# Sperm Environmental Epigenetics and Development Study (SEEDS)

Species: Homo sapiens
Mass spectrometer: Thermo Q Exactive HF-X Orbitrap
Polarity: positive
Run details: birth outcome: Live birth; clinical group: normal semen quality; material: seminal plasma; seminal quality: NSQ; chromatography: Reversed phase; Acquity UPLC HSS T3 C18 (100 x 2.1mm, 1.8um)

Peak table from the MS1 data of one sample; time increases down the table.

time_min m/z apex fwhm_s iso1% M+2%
2.45 408.1162 2.0e6 6 - -
2.45 226.0686 1.7e6 7 - -
2.45 407.6124 1.3e6 6 - -
2.45 391.6406 1.2e6 9 - -
2.45 319.1612 9.6e5 6 - -
2.45 399.1229 9.3e5 7 - -
2.47 150.9690 1.5e7 6 - -
2.47 132.9584 1.4e7 26 - -
2.47 338.1689 7.6e6 4 27 -
2.47 362.1557 2.1e6 9 - -
2.47 380.1122 1.1e6 6 - -
2.49 118.1227 1.7e7 42 - -
2.49 102.9704 1.5e7 16 - -
2.49 84.9598 1.0e7 82 - -
2.52 163.9767 1.5e7 31 - -
2.52 86.0600 1.3e7 6 - -
2.52 134.1176 9.8e6 56 - -
2.52 160.0758 1.5e6 6 - -
2.52 115.0391 1.1e6 11 - -
2.54 127.0391 3.8e6 51 - -
2.54 264.1441 1.7e6 9 - -
2.54 246.1336 9.1e5 7 - -
2.57 87.0635 3.8e6 4 - -
2.57 153.0652 3.6e6 10 - -
2.57 302.1346 1.9e6 9 - -
2.57 185.0922 1.2e6 4 - -
2.57 148.9737 9.1e5 75 - -
2.57 234.0670 9.0e5 11 - -
2.59 223.0637 1.8e7 31 - -
2.59 102.9703 1.4e7 13 - -
2.59 154.0500 6.0e6 9 - -
2.59 269.1131 3.7e6 6 - -
2.59 316.1139 1.5e6 9 - -
2.59 340.1615 1.0e6 7 - -
2.62 518.2574 1.5e7 4 - -
2.62 116.9860 1.1e7 20 - -
2.62 260.1490 8.8e6 7 12 -
2.62 187.1078 5.8e6 4 - -
2.62 322.1558 5.1e6 4 - -
2.62 381.6486 1.7e6 7 - -
